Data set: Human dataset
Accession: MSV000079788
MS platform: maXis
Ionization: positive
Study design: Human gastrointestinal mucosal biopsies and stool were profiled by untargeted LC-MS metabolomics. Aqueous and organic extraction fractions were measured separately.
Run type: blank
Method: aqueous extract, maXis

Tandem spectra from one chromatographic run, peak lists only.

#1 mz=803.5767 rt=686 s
#m/z (Th)	rel. int.
121.1077	15.0
184.0803	19.7
301.1478	16.1
302.1565	12.8
413.2802	100.0
414.2757	55.8
605.5851	28.9
606.5704	21.4
661.6343	31.2
662.6481	15.2

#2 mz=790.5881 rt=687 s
#m/z (Th)	rel. int.
109.1055	6.4
184.0793	8.8
265.2626	6.8
267.2806	8.5
339.3012	7.4
341.3167	13.0
352.2982	9.3
605.5723	100.0
606.5764	43.9
607.5789	14.9

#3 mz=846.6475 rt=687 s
#m/z (Th)	rel. int.
123.1237	18.2
184.0787	100.0
265.2678	14.5
339.3022	13.3
352.2962	13.1
659.6144	40.0
660.6249	25.9
661.6365	69.9
662.6388	34.8
663.6339	15.5

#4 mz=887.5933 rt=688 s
#m/z (Th)	rel. int.
203.1899	21.3
269.2318	25.0
283.0297	100.0
341.3146	73.5
342.3313	20.8
606.5726	31.9
627.5547	31.4
628.5558	58.3
629.5765	32.4
887.5814	26.7

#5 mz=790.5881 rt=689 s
#m/z (Th)	rel. int.
184.0771	8.2
265.2617	12.9
266.2679	7.6
267.2781	8.6
341.3141	6.2
352.2975	6.7
603.5576	6.3
605.5706	100.0
606.5732	41.3
607.5777	10.3

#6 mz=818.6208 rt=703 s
#m/z (Th)	rel. int.
184.0800	79.2
264.2749	15.2
295.3114	24.4
339.2982	18.7
369.3458	14.9
631.5883	34.2
632.5807	16.6
633.6034	100.0
633.6821	19.2
634.5986	87.8

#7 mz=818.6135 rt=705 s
#m/z (Th)	rel. int.
184.0782	38.5
265.2549	22.8
339.2899	18.1
380.3286	17.7
631.5841	29.9
632.6008	16.7
633.6041	100.0
634.6075	57.3
635.6104	31.3
675.6589	29.0

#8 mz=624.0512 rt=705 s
#m/z (Th)	rel. int.
478.0052	6.3
540.0229	14.3
558.0353	6.5
622.0493	100.0

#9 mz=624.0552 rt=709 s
#m/z (Th)	rel. int.
393.9832	4.9
478.0076	7.3
540.0248	16.1
558.0396	7.4
622.0494	100.0

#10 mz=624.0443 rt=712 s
#m/z (Th)	rel. int.
393.9778	6.0
477.9958	10.0
540.0151	15.0
558.0252	6.1
622.0391	100.0

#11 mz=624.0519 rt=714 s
#m/z (Th)	rel. int.
393.9834	4.2
456.0036	4.9
478.0017	6.3
540.0235	13.3
558.0327	5.5
622.0498	100.0

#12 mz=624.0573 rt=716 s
#m/z (Th)	rel. int.
393.9858	5.2
476.0054	4.2
478.0037	7.2
540.0234	15.5
558.0394	5.1
622.0495	100.0

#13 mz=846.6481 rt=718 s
#m/z (Th)	rel. int.
184.0773	100.0
185.0832	8.9
265.2620	9.4
339.2993	11.7
605.5677	11.4
659.6187	35.2
660.6159	28.7
661.6314	80.4
662.6282	34.7
663.6292	14.4

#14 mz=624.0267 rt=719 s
#m/z (Th)	rel. int.
475.9905	4.1
477.9826	6.5
540.0010	13.1
558.0142	4.2
622.0256	100.0

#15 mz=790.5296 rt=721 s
#m/z (Th)	rel. int.
184.0650	7.3
265.2441	12.8
339.2768	11.4
341.2921	9.7
352.2706	11.5
603.5081	11.0
604.5101	8.4
605.5274	100.0
606.5314	52.2
607.5294	9.4

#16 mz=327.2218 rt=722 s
#m/z (Th)	rel. int.
143.0152	11.8
192.8651	13.8
201.9495	11.6
217.8742	16.1
219.1534	11.8
228.8913	13.7
233.8922	37.2
285.1061	13.7
325.2122	12.5
327.2225	100.0

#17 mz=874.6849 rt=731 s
#m/z (Th)	rel. int.
109.1048	16.1
184.0779	61.5
265.2614	25.5
284.0599	13.8
425.4254	13.5
687.6445	31.0
688.6435	14.9
689.6681	100.0
690.6629	38.7
691.6644	18.5

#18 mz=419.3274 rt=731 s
#m/z (Th)	rel. int.
131.0179	11.7
149.0273	100.0
175.9662	16.6
215.1562	12.1
264.2797	16.6
289.2258	13.5
291.8279	11.5
303.9553	11.2
315.2027	12.1
357.2029	12.1

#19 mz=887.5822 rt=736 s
#m/z (Th)	rel. int.
109.1070	14.2
163.1634	19.0
184.0775	27.2
283.0237	100.0
284.0175	21.9
341.3139	71.8
605.5605	40.8
627.5360	39.0
628.5580	22.1
629.5632	49.6

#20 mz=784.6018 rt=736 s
#m/z (Th)	rel. int.
184.0760	100.0
185.0877	17.2
339.2992	9.6
350.2772	8.2
352.2851	12.1
427.0956	7.3
601.5149	13.1
603.5388	24.1
605.5552	16.6
782.6554	7.2

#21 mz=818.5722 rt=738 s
#m/z (Th)	rel. int.
184.0687	27.0
265.2403	13.3
339.2681	12.6
630.5358	13.8
631.5522	23.3
632.5460	13.6
633.5727	100.0
634.5696	49.5
635.5636	14.8
675.6127	15.0

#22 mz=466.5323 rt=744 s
#m/z (Th)	rel. int.
109.1018	13.8
153.1280	14.0
158.9994	16.6
214.2530	17.4
215.2569	14.4
287.1752	14.4
298.3441	18.4
324.9767	18.8
345.2223	14.6
466.5387	100.0

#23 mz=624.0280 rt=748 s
#m/z (Th)	rel. int.
415.9734	4.6
455.9827	4.5
477.9879	7.9
540.0038	17.2
558.0121	7.9
622.0273	100.0

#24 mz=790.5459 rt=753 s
#m/z (Th)	rel. int.
109.0996	10.8
184.0704	9.8
265.2471	12.7
267.2615	8.6
339.2809	8.6
341.2984	7.8
603.5186	10.0
605.5373	100.0
606.5381	51.0
607.5466	13.8

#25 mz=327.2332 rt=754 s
#m/z (Th)	rel. int.
109.1073	12.1
128.1147	10.1
144.0831	11.7
189.8617	9.7
190.1467	11.0
192.8783	10.7
243.8872	10.1
285.2166	11.0
325.2102	10.7
327.2344	100.0

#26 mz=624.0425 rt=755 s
#m/z (Th)	rel. int.
413.9819	4.2
475.9989	4.4
477.9970	6.2
540.0141	17.1
558.0266	6.7
622.0391	100.0

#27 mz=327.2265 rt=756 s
#m/z (Th)	rel. int.
95.0864	13.1
119.0905	12.5
182.1107	12.5
215.8811	24.0
217.1581	13.1
228.8946	28.0
232.8532	12.5
238.8791	14.5
325.2021	22.0
327.2262	100.0

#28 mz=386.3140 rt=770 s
#m/z (Th)	rel. int.
107.0797	8.6
118.9595	8.1
163.1378	15.3
166.0744	7.7
233.1735	7.6
272.0926	8.5
283.1270	8.1
284.1647	7.5
370.2689	9.7
386.3151	100.0

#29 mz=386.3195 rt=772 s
#m/z (Th)	rel. int.
105.0611	8.7
131.0739	8.1
137.1342	7.7
149.0462	9.8
163.1371	9.3
303.2914	9.8
321.2863	8.7
327.2350	8.2
370.2831	16.0
386.3158	100.0

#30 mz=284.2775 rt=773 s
#m/z (Th)	rel. int.
107.0774	63.6
109.0962	71.1
119.0797	68.8
133.0952	100.0
161.1225	68.2
192.8632	93.1
210.8700	94.2
215.8759	67.6
220.8583	68.2
230.8632	68.2

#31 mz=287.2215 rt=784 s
#m/z (Th)	rel. int.
135.0752	25.6
137.0880	28.5
147.0730	20.7
175.1384	30.9
179.1286	26.0
205.1476	20.7
227.1751	23.6
285.2056	100.0
285.2763	22.7
287.2214	92.6

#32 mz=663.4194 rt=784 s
#m/z (Th)	rel. int.
383.1138	11.5
439.1804	25.2
495.2393	100.0
496.2426	48.7
551.2966	68.3
552.3047	29.8
607.3518	48.2
608.3574	13.1
609.3419	14.0
663.4272	11.8

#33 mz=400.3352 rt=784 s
#m/z (Th)	rel. int.
102.9628	4.3
132.0804	4.7
149.0522	5.2
153.0979	4.3
159.1132	4.1
183.0780	4.2
246.1731	5.9
284.2534	5.9
385.3134	5.9
400.3366	100.0

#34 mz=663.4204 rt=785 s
#m/z (Th)	rel. int.
363.1520	14.0
383.1226	19.6
439.1822	24.7
440.1817	14.6
495.2400	100.0
496.2463	44.5
551.3005	50.5
552.3043	19.9
553.3078	12.5
607.3619	25.1

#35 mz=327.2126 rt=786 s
#m/z (Th)	rel. int.
125.0875	15.2
167.0347	15.2
210.8713	15.2
233.8919	22.9
236.8899	19.5
240.8560	16.4
259.2179	18.2
271.1711	17.9
325.1988	28.5
327.2127	100.0

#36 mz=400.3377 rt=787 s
#m/z (Th)	rel. int.
123.0396	7.4
153.0567	8.0
188.0984	6.9
199.0768	8.1
335.1316	10.1
344.2056	8.1
347.3177	7.7
352.6613	7.1
385.3166	8.7
400.3379	100.0

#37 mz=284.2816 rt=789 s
#m/z (Th)	rel. int.
115.9599	73.6
145.0899	65.0
157.0929	66.5
159.0669	67.5
173.0879	58.9
174.8552	64.5
192.8647	100.0
220.8599	78.2
243.1665	61.9
284.2813	100.0

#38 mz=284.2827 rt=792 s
#m/z (Th)	rel. int.
115.9599	47.7
119.0802	41.2
121.0979	43.0
147.1114	49.5
185.1332	37.5
197.0967	34.1
210.8755	39.0
215.8805	46.8
228.8859	65.0
284.2853	100.0

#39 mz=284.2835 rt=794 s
#m/z (Th)	rel. int.
115.9621	66.0
121.0960	60.4
135.0768	48.4
159.1103	59.6
173.0860	50.4
202.8672	48.4
220.8569	53.2
230.8631	54.4
238.8695	69.6
284.2835	100.0

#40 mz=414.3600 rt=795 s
#m/z (Th)	rel. int.
135.1153	10.7
147.0738	10.7
151.1466	11.4
162.9036	11.1
204.1427	11.8
241.2110	10.9
261.1451	11.9
273.1423	10.5
371.2183	14.4
414.3548	100.0

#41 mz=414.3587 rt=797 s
#m/z (Th)	rel. int.
116.0466	7.7
149.0891	6.0
173.0532	6.2
229.1957	7.4
244.1632	6.4
246.1826	8.3
301.1295	6.6
395.3145	6.6
411.9948	7.1
414.3616	100.0

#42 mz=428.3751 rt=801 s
#m/z (Th)	rel. int.
91.0562	5.1
109.0972	4.6
173.0991	4.7
175.1608	6.1
217.0930	4.5
259.1123	5.5
259.2147	4.6
265.9821	5.0
426.3555	13.2
428.3766	100.0

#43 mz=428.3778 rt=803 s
#m/z (Th)	rel. int.
118.9604	6.6
132.9764	6.1
174.9869	6.0
185.0131	6.9
204.9890	6.4
233.0896	6.1
258.1688	6.0
387.0612	6.1
425.3579	6.2
428.3755	100.0

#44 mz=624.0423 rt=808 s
#m/z (Th)	rel. int.
477.9942	5.7
540.0157	18.4
558.0264	5.3
622.0387	100.0

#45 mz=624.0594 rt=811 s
#m/z (Th)	rel. int.
456.0058	5.2
476.0134	5.6
478.0094	6.5
540.0243	12.9
558.0374	5.9
622.0553	100.0

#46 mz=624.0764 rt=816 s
#m/z (Th)	rel. int.
393.9969	7.0
414.0056	4.5
476.0315	5.2
478.0212	9.3
540.0427	18.8
558.0593	7.1
622.0742	100.0

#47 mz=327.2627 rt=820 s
#m/z (Th)	rel. int.
115.9740	11.8
143.1004	11.0
163.1370	12.1
210.9079	13.3
215.9122	9.8
217.9104	11.2
228.9181	15.1
243.9055	10.2
325.2442	25.7
327.2629	100.0

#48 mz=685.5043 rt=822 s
#m/z (Th)	rel. int.
133.0940	11.1
190.9225	13.9
201.0916	9.8
290.8431	9.3
403.1401	9.8
496.3203	9.9
671.8650	11.9
673.1744	9.3
683.4703	11.1
685.5049	100.0

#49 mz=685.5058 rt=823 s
#m/z (Th)	rel. int.
190.9158	14.0
209.1427	11.0
324.0127	13.8
326.1596	8.7
352.9531	10.2
413.3138	10.8
683.4103	10.4
683.5139	24.4
683.6130	9.7
685.5026	100.0

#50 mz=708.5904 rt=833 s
#m/z (Th)	rel. int.
495.3197	81.8
496.3260	59.6
497.3179	27.9
551.3914	100.0
552.3894	20.7
607.4555	83.3
608.4559	28.2
609.4527	28.2
663.5261	56.8
664.5345	27.9

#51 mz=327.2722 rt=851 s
#m/z (Th)	rel. int.
81.9367	11.6
116.9867	16.6
192.8994	12.1
213.1590	12.9
217.9285	11.3
233.9250	15.5
238.9141	21.7
325.1623	13.8
325.2598	20.9
327.2717	100.0

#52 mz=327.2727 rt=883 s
#m/z (Th)	rel. int.
192.8954	10.6
202.8919	17.6
215.9196	16.2
217.9191	11.5
228.9189	16.2
233.9359	10.8
235.9255	14.8
243.9334	12.6
325.2614	17.1
327.2743	100.0

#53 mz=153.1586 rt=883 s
#m/z (Th)	rel. int.
98.0966	7.0
110.0923	7.6
111.1093	19.4
124.1115	5.6
125.1288	7.0
135.1217	6.5
136.1334	8.4
138.0956	11.0
153.1572	100.0

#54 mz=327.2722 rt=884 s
#m/z (Th)	rel. int.
106.0851	9.2
185.1233	9.6
186.2405	9.4
233.9364	14.1
243.9266	20.4
250.1972	9.4
256.2931	12.3
266.2374	13.1
325.2560	20.3
327.2718	100.0

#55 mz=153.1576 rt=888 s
#m/z (Th)	rel. int.
96.0916	16.6
99.0689	5.3
110.1018	10.1
111.1036	7.0
123.1048	9.6
125.1215	15.6
126.1295	9.1
139.1383	6.5
153.1570	100.0

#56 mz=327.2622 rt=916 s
#m/z (Th)	rel. int.
115.9849	11.4
210.9023	18.1
213.9050	12.2
230.8883	16.4
233.9211	15.1
243.9133	17.2
245.0594	12.4
253.9356	18.1
261.9210	14.2
327.2613	100.0

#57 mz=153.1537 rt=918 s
#m/z (Th)	rel. int.
96.0912	10.7
98.0928	13.0
98.9718	9.2
104.8856	6.6
111.1033	9.3
112.1200	7.8
123.0979	7.1
125.1198	13.9
126.9788	6.0
153.1537	100.0

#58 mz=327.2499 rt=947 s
#m/z (Th)	rel. int.
197.1152	11.8
209.1462	14.3
210.9005	13.9
215.9040	23.8
217.9019	12.8
230.9066	16.7
233.9136	17.7
261.9132	13.6
325.2308	20.9
327.2470	100.0

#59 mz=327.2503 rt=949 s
#m/z (Th)	rel. int.
192.8901	13.3
210.8946	16.7
215.8983	19.0
220.8863	21.4
233.9158	30.7
238.8948	13.2
243.8994	12.6
325.2364	18.5
325.3427	13.3
327.2484	100.0

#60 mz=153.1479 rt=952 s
#m/z (Th)	rel. int.
96.0886	7.3
98.0911	10.5
99.0939	6.0
109.1028	7.3
111.0989	10.1
125.1114	11.8
153.1474	100.0

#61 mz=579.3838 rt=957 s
#m/z (Th)	rel. int.
158.9767	18.8
197.9742	13.1
301.1266	15.0
327.2438	18.2
343.2498	12.3
426.3520	12.5
466.0903	13.5
497.4082	13.9
514.1451	13.1
579.3814	100.0

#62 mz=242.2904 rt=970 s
#m/z (Th)	rel. int.
95.0064	17.1
100.1146	23.4
112.0331	14.9
129.0509	16.7
130.1630	16.4
142.1621	87.4
143.1622	14.4
186.2275	14.8
225.1462	19.9
242.2908	100.0

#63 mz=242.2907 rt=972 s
#m/z (Th)	rel. int.
100.1150	12.1
111.0418	10.7
129.0550	10.8
129.0738	13.5
130.1626	16.8
142.1636	81.8
143.1682	14.4
184.2113	31.5
186.2244	27.9
242.2918	100.0

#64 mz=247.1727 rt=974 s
#m/z (Th)	rel. int.
107.0631	11.1
124.0904	100.0
125.0932	9.5
148.0905	28.6
149.0931	8.3
165.1178	13.7
189.1190	5.7

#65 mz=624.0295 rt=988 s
#m/z (Th)	rel. int.
393.9719	4.8
475.9926	4.7
477.9911	5.9
540.0062	14.5
558.0159	4.8
622.0300	100.0

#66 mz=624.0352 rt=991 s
#m/z (Th)	rel. int.
393.9666	4.7
475.9937	4.2
477.9895	6.8
540.0049	15.3
558.0154	7.2
622.0294	100.0

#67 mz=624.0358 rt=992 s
#m/z (Th)	rel. int.
477.9886	7.0
540.0058	17.0
558.0169	6.2
622.0298	100.0

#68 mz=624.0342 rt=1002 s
#m/z (Th)	rel. int.
475.9931	4.1
477.9874	6.3
540.0057	14.2
558.0132	4.5
622.0286	100.0

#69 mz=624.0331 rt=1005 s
#m/z (Th)	rel. int.
477.9871	6.8
540.0055	16.9
558.0185	4.7
622.0284	100.0

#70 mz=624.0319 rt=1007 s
#m/z (Th)	rel. int.
393.9697	4.2
475.9908	4.1
477.9888	8.1
540.0051	17.5
558.0162	5.3
622.0288	100.0

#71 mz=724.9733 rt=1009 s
#m/z (Th)	rel. int.
381.8083	14.4
582.0093	24.7
622.0327	16.3
681.9473	26.1
683.9538	53.4
701.9580	100.0
702.9693	32.0
703.9599	71.1
711.9618	15.0
713.9574	16.4
